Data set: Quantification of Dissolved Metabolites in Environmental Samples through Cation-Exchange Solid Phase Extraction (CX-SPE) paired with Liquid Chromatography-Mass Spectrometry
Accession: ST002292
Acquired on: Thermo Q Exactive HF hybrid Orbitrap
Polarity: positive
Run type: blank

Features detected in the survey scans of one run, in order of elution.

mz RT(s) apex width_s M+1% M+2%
424.864 1224 2.1e4 164 - -
202.180 1225 2.1e4 415 - -
137.050 1225 1.5e4 28 - -
334.865 1226 1.5e4 8 - -
141.051 1228 1.4e4 80 - -
252.025 1230 2.5e4 215 - -
140.959 1232 3.8e4 387 - -
286.859 1232 2.4e4 157 - -
130.958 1233 2.4e4 241 - -
442.859 1236 1.3e4 20 - -
256.059 1237 3.5e4 379 - -
300.885 1237 3.2e4 341 - -
380.900 1237 2.5e4 169 - -
191.018 1237 1.5e4 67 - -
340.882 1238 7.6e4 163 - -
162.929 1238 6.6e4 193 - -
292.876 1238 4.8e4 209 - -
105.045 1238 3.0e4 13 - -
438.843 1238 2.2e4 87 - -
221.017 1238 1.8e4 153 - -
250.892 1239 5.1e4 214 - -
97.051 1239 1.5e4 24 - -
290.884 1240 3.0e4 146 - -
164.930 1240 3.0e4 153 - -
70.041 1240 1.6e4 27 - -
85.051 1240 1.5e4 84 - -
474.268 1240 1.4e4 19 - -
129.957 1241 4.0e4 187 - -
402.016 1241 1.8e4 127 - -
322.867 1241 1.4e4 48 - -
147.055 1241 1.3e4 27 - -
174.001 1243 1.3e4 26 - -
167.093 1244 1.4e4 31 - -
139.061 1247 1.4e4 35 - -
181.033 1248 1.0e5 223 - -
374.903 1248 3.2e4 122 - -
218.936 1248 2.9e4 381 - -
277.199 1248 1.5e4 8 - -
382.849 1249 1.4e4 105 - -
111.039 1250 1.6e4 33 - -
376.849 1252 3.5e4 127 - -
226.904 1253 3.6e4 201 - -
446.846 1253 2.1e4 45 - -
108.045 1253 1.5e4 43 - -
142.996 1253 1.3e4 57 - -
297.960 1254 1.8e4 135 - -
351.937 1254 1.6e4 115 - -
195.088 1254 1.5e4 122 - -
105.045 1256 3.2e4 35 - -
294.873 1256 1.7e4 102 - -
128.071 1256 1.5e4 23 - -
310.877 1257 7.7e4 181 - -
402.883 1257 3.6e4 210 - -
202.933 1257 3.4e4 210 - -
212.936 1257 1.4e4 81 - -
198.896 1257 1.3e4 35 - -
227.212 1257 1.3e4 21 - -
115.964 1258 2.0e4 123 - -
164.971 1258 1.5e4 138 - -
113.046 1258 1.3e4 27 - -
184.920 1261 3.3e4 163 - -
167.013 1261 1.4e4 12 - -
158.986 1261 1.3e4 41 - -
208.934 1262 3.7e4 34 - -
332.869 1262 2.3e4 138 - -
141.983 1262 1.5e4 106 - -
178.986 1263 3.3e4 59 - -
353.936 1263 1.6e4 120 - -
161.050 1264 6.2e4 153 - -
346.844 1264 1.9e4 162 - -
206.046 1264 1.7e4 63 - -
210.930 1264 1.4e4 91 - -
232.912 1265 1.9e4 56 - -
141.051 1265 1.3e4 44 - -
416.841 1265 1.3e4 40 - -
230.916 1266 4.8e4 55 - -
198.001 1266 3.5e4 193 - -
308.886 1266 2.9e4 146 - -
326.851 1266 1.9e4 141 - -
139.988 1267 4.0e4 98 - -
194.997 1268 1.5e4 40 - -
167.093 1268 1.3e4 25 - -
80.948 1270 5.6e4 383 - -
186.952 1270 1.8e4 42 - -
116.002 1271 4.1e4 154 - -
452.880 1271 1.9e4 149 - -
140.021 1271 1.8e4 235 - -
222.950 1271 1.6e4 41 - -
149.060 1271 1.4e4 144 - -
193.002 1272 3.0e4 60 - -
239.923 1272 2.0e4 102 - -
146.926 1272 1.9e4 194 - -
214.984 1272 1.9e4 59 - -
200.968 1272 1.6e4 65 - -
273.146 1272 1.5e4 41 - -
322.867 1272 1.4e4 19 - -
270.885 1272 1.1e5 210 - -
318.900 1272 5.4e4 170 - -
227.175 1272 2.7e4 242 - -
351.937 1272 1.6e4 28 - -
270.909 1272 1.5e4 70 - -
244.906 1273 2.4e4 145 - -
296.926 1273 1.9e4 92 - -
186.944 1273 1.5e4 78 - -
82.027 1274 1.4e4 75 - -
120.024 1277 4.4e4 127 - -
157.028 1277 3.8e4 185 - -
203.956 1277 3.6e4 144 - -
418.893 1277 1.8e4 78 - -
438.843 1277 1.8e4 47 - -
474.268 1278 1.5e4 43 - -
464.883 1279 1.9e4 143 - -
102.013 1280 2.0e4 85 - -
548.865 1280 1.6e4 70 - -
137.050 1282 1.5e4 60 - -
145.076 1283 6.5e4 303 - -
536.165 1283 1.4e4 67 - -
202.922 1284 1.2e5 180 - -
180.044 1284 1.0e5 272 - -
296.918 1284 5.8e4 143 - -
96.958 1284 4.9e4 172 - -
164.067 1284 2.6e4 321 - -
374.857 1284 2.0e4 77 - -
112.062 1285 5.6e4 11 - -
208.939 1285 2.2e4 103 - -
220.925 1285 1.4e4 161 - -
136.950 1286 3.3e4 137 - -
102.034 1286 1.9e4 241 - -
120.941 1286 1.8e4 314 - -
123.040 1287 4.2e4 354 - -
328.843 1287 1.8e4 202 - -
144.081 1287 1.5e4 6 - -
228.105 1287 1.3e4 43 - -
268.893 1288 6.0e4 143 - -
380.875 1288 3.4e4 122 - -
375.937 1289 1.8e4 136 - -
91.051 1291 1.1e5 28 - -
134.071 1291 9.9e4 4 - -
143.118 1291 9.7e4 5 - -
195.088 1291 9.1e4 5 - -
84.081 1291 8.8e4 4 - -
157.097 1291 8.7e4 4 - -
110.060 1291 8.7e4 4 - -
98.097 1291 8.1e4 5 - -
190.109 1291 8.0e4 6 - -
164.093 1291 5.9e4 4 - -
